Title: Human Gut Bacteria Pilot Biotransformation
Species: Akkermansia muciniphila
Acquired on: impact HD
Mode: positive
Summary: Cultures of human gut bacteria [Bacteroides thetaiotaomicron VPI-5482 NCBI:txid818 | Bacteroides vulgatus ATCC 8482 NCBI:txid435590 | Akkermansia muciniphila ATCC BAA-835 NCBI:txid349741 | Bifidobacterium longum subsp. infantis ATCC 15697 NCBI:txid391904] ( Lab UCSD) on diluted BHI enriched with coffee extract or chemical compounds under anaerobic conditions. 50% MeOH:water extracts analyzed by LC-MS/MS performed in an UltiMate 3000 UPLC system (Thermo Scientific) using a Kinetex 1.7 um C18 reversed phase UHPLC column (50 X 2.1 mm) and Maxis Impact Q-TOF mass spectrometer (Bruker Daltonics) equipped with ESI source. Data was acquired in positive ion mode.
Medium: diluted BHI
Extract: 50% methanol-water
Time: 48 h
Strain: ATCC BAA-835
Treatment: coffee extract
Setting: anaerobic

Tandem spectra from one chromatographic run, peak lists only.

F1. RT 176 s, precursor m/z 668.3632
mz = { 167.0486, 184.0775, 195.0481, 201.0954, 212.0766, 213.0803, 229.0949, 229.1307, 230.1336, 309.1312, 326.1575, 343.1835, 440.2430, 441.2460 };
abundance = { 6, 10, 5, 8, 58, 5, 5, 100, 12, 6, 7, 8, 47, 12 };

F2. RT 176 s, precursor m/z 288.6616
mz = { 70.0110, 86.0466, 110.0276, 111.0303, 116.0282, 138.0293, 178.1032, 179.1055, 183.1182, 206.1007, 223.1307, 224.1340, 251.1292, 252.1320 };
abundance = { 17, 8, 100, 8, 34, 8, 39, 5, 4, 6, 71, 6, 38, 4 };

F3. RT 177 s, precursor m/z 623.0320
mz = { 229.1309, 331.9399, 350.1576, 351.9463, 393.9598, 413.9670, 415.9626, 455.9811, 475.9884, 477.9835, 540.0034, 541.0052, 558.0148, 623.0319 };
abundance = { 5, 7, 5, 5, 13, 10, 11, 16, 15, 32, 79, 8, 27, 100 };

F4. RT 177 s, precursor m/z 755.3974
mz = { 70.0107, 86.0472, 212.0767, 229.1306, 230.1315, 244.1060, 309.1360, 316.1320, 343.1847, 413.1943, 423.2188, 440.2424, 441.2461, 527.2392 };
abundance = { 7, 8, 67, 100, 12, 16, 8, 7, 7, 11, 7, 76, 23, 11 };

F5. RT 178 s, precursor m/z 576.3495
mz = { 110.0275, 116.0287, 178.1027, 183.1191, 211.1181, 212.1201, 223.1304, 224.1337, 229.1302, 251.1289, 252.1318, 326.1931, 461.2830, 576.3494 };
abundance = { 38, 14, 17, 58, 70, 11, 100, 11, 13, 75, 12, 36, 10, 17 };

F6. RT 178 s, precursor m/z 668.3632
mz = { 70.0113, 167.0497, 184.0774, 201.0955, 212.0766, 213.0812, 229.1308, 230.1341, 309.1302, 326.1569, 343.1844, 423.2163, 440.2446, 441.2458 };
abundance = { 7, 8, 12, 13, 54, 5, 100, 14, 6, 8, 8, 4, 37, 9 };

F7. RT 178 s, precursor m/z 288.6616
mz = { 70.0115, 86.0472, 110.0275, 111.0304, 116.0282, 138.0281, 155.0576, 178.1028, 179.1055, 206.1024, 223.1304, 224.1345, 251.1296, 252.1305 };
abundance = { 19, 10, 100, 6, 40, 8, 4, 42, 6, 6, 73, 7, 44, 4 };

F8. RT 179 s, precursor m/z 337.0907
mz = { 70.0106, 84.0317, 101.9044, 110.0280, 120.0395, 129.0616, 156.0677, 179.9339, 197.9466, 215.9594, 239.0905, 244.1442, 292.9662, 337.0928 };
abundance = { 38, 24, 21, 100, 62, 28, 16, 18, 22, 20, 21, 31, 19, 17 };

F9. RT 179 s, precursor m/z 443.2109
mz = { 70.0118, 110.0278, 116.0280, 120.0390, 129.0620, 183.1187, 211.1194, 229.1299, 266.1404, 274.1313, 320.1500, 371.6794, 377.1819, 395.1924 };
abundance = { 22, 100, 86, 29, 26, 21, 25, 41, 23, 21, 30, 21, 32, 38 };

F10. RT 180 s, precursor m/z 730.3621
mz = { 70.0113, 129.0628, 147.0762, 217.1079, 226.1309, 244.1429, 245.1066, 245.1458, 340.1193, 391.2236, 459.1996, 488.2821, 489.2863, 730.3621 };
abundance = { 10, 9, 10, 27, 13, 100, 7, 13, 26, 6, 5, 14, 5, 86 };

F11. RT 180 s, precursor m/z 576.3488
mz = { 110.0272, 116.0276, 138.0285, 178.1028, 183.1190, 211.1178, 212.1206, 223.1306, 224.1332, 229.1306, 251.1284, 326.1931, 461.2787, 576.3495 };
abundance = { 28, 10, 10, 15, 51, 69, 10, 100, 12, 16, 77, 34, 11, 15 };

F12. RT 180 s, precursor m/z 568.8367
mz = { 70.0111, 129.0626, 133.0216, 198.0956, 213.0603, 226.0939, 230.0895, 231.0920, 329.1679, 339.1893, 468.2393, 469.2411, 553.3306, 567.3114 };
abundance = { 5, 5, 6, 2, 10, 14, 100, 12, 3, 11, 21, 5, 2, 2 };
